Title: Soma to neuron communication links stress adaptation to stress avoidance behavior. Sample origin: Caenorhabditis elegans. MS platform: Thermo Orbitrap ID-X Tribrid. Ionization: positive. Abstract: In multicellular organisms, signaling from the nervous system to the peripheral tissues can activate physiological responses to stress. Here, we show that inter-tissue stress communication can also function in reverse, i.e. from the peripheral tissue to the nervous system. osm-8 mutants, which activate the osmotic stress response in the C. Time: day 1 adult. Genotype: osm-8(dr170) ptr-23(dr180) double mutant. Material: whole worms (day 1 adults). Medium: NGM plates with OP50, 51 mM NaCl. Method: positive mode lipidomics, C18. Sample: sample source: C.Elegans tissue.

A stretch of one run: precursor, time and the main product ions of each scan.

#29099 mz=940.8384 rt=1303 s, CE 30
# ++++ (>70%)
940.8368
# + (<10%)
917.6104	358.1211

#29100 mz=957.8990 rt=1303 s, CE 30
# ++++ (>70%)
908.4916	192.1024	171.5103	140.9568

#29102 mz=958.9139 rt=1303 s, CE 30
# ++++ (>70%)
645.5881
# +++ (30-70%)
533.6430	340.7234	290.5017

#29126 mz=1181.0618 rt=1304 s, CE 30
# ++++ (>70%)
1162.7639	889.7589	239.2383	125.2130

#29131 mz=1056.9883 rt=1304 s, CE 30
# ++++ (>70%)
724.0169	428.2122	138.2233	112.7886

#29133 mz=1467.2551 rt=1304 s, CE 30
# ++++ (>70%)
1182.9995	575.5016
# +++ (30-70%)
1183.3650	266.7519

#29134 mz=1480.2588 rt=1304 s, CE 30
# ++++ (>70%)
575.5040
# +++ (30-70%)
1292.3441	1194.9839	589.5227	262.2714

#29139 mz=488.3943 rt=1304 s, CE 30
# ++++ (>70%)
88.1120	74.0962
# +++ (30-70%)
450.3419	268.0233	258.7154	115.0052	102.1280	70.8820

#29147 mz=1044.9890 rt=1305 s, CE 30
# ++++ (>70%)
714.7803	485.1497	375.1713	144.0586

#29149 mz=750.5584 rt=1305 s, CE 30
# ++++ (>70%)
88.1119
# + (<10%)
439.2375	394.2614	342.2805	293.1953	254.2538	244.8443	149.1484

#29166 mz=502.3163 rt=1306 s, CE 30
# ++++ (>70%)
88.1118
# ++ (10-30%)
490.1387	433.5913	255.4463	249.3533	102.1275	66.8321

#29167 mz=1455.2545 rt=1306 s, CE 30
# ++++ (>70%)
1293.5598	1184.3761	783.0412	570.5524

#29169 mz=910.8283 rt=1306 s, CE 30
# ++++ (>70%)
910.8244
# + (<10%)
609.5786	546.3414	476.1542	229.0903

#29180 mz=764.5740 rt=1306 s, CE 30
# ++++ (>70%)
102.1276
# + (<10%)
490.0955	386.1379	335.3422	262.1350

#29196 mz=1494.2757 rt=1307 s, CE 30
# ++++ (>70%)
575.5065
# +++ (30-70%)
1313.2643	1210.0183	603.5320	589.5162	564.2602

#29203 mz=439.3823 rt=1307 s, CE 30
# ++++ (>70%)
89.0596
# +++ (30-70%)
408.0005	239.1481	108.1311

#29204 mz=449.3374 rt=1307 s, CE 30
# ++++ (>70%)
59.0604
# +++ (30-70%)
416.3295	382.6166
# ++ (10-30%)
65.2053

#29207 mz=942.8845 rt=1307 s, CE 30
# ++++ (>70%)
236.3419	159.6382	128.6906	113.7435	102.2754

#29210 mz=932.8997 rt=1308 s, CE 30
# ++++ (>70%)
619.5662
# +++ (30-70%)
739.7042	647.5999	633.5873	155.1528	135.1176	123.1160	122.9619

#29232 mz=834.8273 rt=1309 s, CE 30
# ++++ (>70%)
834.8259
# +++ (30-70%)
550.5604	549.4866	311.2943
# ++ (10-30%)
734.3547	575.5025	547.4593	499.8947	480.6986	283.2624

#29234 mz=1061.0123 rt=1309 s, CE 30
# ++++ (>70%)
488.3695	420.3640	167.2960

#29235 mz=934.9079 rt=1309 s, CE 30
# ++++ (>70%)
649.6158	635.5982	621.5877	577.5148
# +++ (30-70%)
666.3883	663.7692	661.6028	128.9086

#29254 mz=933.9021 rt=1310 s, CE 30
# ++++ (>70%)
801.3214	619.5742	565.7122	123.1148

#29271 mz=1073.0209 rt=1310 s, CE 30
# ++++ (>70%)
973.7346	810.8921	805.7369	634.4636	631.7686	626.6665	620.9369	598.1658	587.4843	559.5208	552.4557	541.7445	437.3925	435.4898	426.1283	405.8590	404.3673	396.6826	311.8947	292.9420	231.1708	120.8536

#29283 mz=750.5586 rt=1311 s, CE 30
# ++++ (>70%)
88.1119
# + (<10%)
491.0294	278.9514	228.0705	162.1275

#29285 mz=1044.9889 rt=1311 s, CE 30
# ++++ (>70%)
1031.7740	870.2175	852.8271	841.5827	699.5288	685.0278	592.9667	591.8544	583.0292	563.8635	547.1434	537.1280	525.4584	329.2509	321.2638	302.7861	243.7451	207.1046	199.2318	195.0477	180.1700	136.9249

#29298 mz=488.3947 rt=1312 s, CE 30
# ++++ (>70%)
102.1273	88.1122	62.7372
# +++ (30-70%)
407.2701	98.2573	92.7320	53.8337

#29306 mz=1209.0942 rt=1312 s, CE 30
# ++++ (>70%)
734.1153	318.8827	263.7928	231.6364	193.6173

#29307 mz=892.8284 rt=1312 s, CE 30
# ++++ (>70%)
605.5508	593.5880	591.5561
# +++ (30-70%)
182.1127	173.9961

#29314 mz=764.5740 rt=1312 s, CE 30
# ++++ (>70%)
102.1275
# + (<10%)
493.1181	297.1778	98.3246	90.8389

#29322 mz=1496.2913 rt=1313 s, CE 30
# ++++ (>70%)
577.5156
# +++ (30-70%)
160.7417

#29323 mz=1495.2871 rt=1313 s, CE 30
# ++++ (>70%)
1282.0742	968.0374	652.5869	603.5419

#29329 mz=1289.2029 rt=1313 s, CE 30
# ++++ (>70%)
603.7972	415.8983	279.2580	206.9922

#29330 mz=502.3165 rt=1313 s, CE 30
# ++++ (>70%)
88.1119
# ++ (10-30%)
235.2264	151.1585	123.9132

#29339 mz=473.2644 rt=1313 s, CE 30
# ++++ (>70%)
59.0604
# +++ (30-70%)
322.0882	88.1121
# ++ (10-30%)
216.0012	103.9025

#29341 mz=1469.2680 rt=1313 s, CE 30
# ++++ (>70%)
1248.7432	206.8350	166.2836	163.5452

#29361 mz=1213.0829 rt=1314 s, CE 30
# ++++ (>70%)
569.5306	549.4892
# +++ (30-70%)
811.8462	313.7949

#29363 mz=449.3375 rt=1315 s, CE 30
# ++++ (>70%)
59.0604
# ++ (10-30%)
279.5488	172.5285	60.0809	51.5683

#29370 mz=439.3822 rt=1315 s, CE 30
# ++++ (>70%)
192.5257	98.1970	89.0598	88.1121	82.3487	56.6493	54.6092	52.1819
# +++ (30-70%)
60.4651	57.6470	51.7355

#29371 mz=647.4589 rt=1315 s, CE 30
# ++++ (>70%)
647.4609
# ++ (10-30%)
614.8622	225.3116	164.7878	149.5126	119.9466	97.1373	93.2115
# + (<10%)
106.4860

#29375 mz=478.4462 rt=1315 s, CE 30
# ++++ (>70%)
88.1119

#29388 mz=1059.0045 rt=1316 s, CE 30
# ++++ (>70%)
1001.7626	135.4134

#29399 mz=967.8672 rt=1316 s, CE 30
# ++++ (>70%)
967.8723
# ++ (10-30%)
934.5605	933.9370	831.8458	765.7729	750.6931	749.2341	695.7175	663.8945	661.5899	640.9762	617.0991	605.6857	522.9106	475.3838	398.3121	380.0972	322.9323	235.2063	200.9340	166.7969	115.8402

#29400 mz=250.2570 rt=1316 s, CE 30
# ++++ (>70%)
133.1423	132.1381
# +++ (30-70%)
119.1262	118.1230
# ++ (10-30%)
238.0762	119.8770

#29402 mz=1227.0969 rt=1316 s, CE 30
# ++++ (>70%)
950.6100	575.3163	331.4337	200.0845

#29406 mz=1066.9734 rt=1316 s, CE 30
# ++++ (>70%)
401.8659	386.4648	265.8372	230.8071	129.1408

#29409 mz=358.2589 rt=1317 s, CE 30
# ++++ (>70%)
88.1119
# +++ (30-70%)
148.5643	95.6142	73.1235

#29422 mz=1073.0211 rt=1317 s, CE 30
# ++++ (>70%)
585.8794	218.5588

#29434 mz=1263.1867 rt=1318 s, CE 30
# ++++ (>70%)
1043.2568	465.3886	211.9823	201.1625	156.9439

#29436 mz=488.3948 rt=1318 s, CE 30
# ++++ (>70%)
284.9615	88.1119
# +++ (30-70%)
424.8463	273.6346	70.2381	56.1354

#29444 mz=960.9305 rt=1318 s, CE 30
# ++++ (>70%)
771.1677	755.8781	744.7964	739.1998	715.7709	675.6193	659.2740	603.5415	426.7593	410.4218	356.8027	336.9071	241.9563	232.0729	229.0837	225.7463	210.2314	170.7962	133.8408	124.1014	114.1551	106.0029

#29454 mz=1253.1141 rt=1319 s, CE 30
# ++++ (>70%)
589.5188	149.1325	135.1168
# +++ (30-70%)
553.2877	353.8160	163.1473	162.8499

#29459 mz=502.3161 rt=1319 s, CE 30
# ++++ (>70%)
88.1117
# ++ (10-30%)
470.9334	228.9897	102.1281	59.9969

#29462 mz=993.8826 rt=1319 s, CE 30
# ++++ (>70%)
993.8867
# +++ (30-70%)
578.9598	111.2913	105.0249

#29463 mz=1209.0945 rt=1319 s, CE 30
# ++++ (>70%)
550.0999	468.4068	194.6530

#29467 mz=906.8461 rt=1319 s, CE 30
# ++++ (>70%)
830.4065	809.2438	733.8494	107.1405

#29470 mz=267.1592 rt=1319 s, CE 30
# ++++ (>70%)
234.6632	193.4387	119.6540	102.1276	93.2731	80.4355

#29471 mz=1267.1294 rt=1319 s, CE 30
# ++++ (>70%)
826.1686	617.7825	604.5434	548.3901	491.1562

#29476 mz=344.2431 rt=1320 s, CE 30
# ++++ (>70%)
88.1120
# +++ (30-70%)
151.0446	84.9416	68.9220

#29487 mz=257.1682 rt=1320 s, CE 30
# ++++ (>70%)
257.1678
# ++ (10-30%)
175.0896
# + (<10%)
138.1323	130.0869
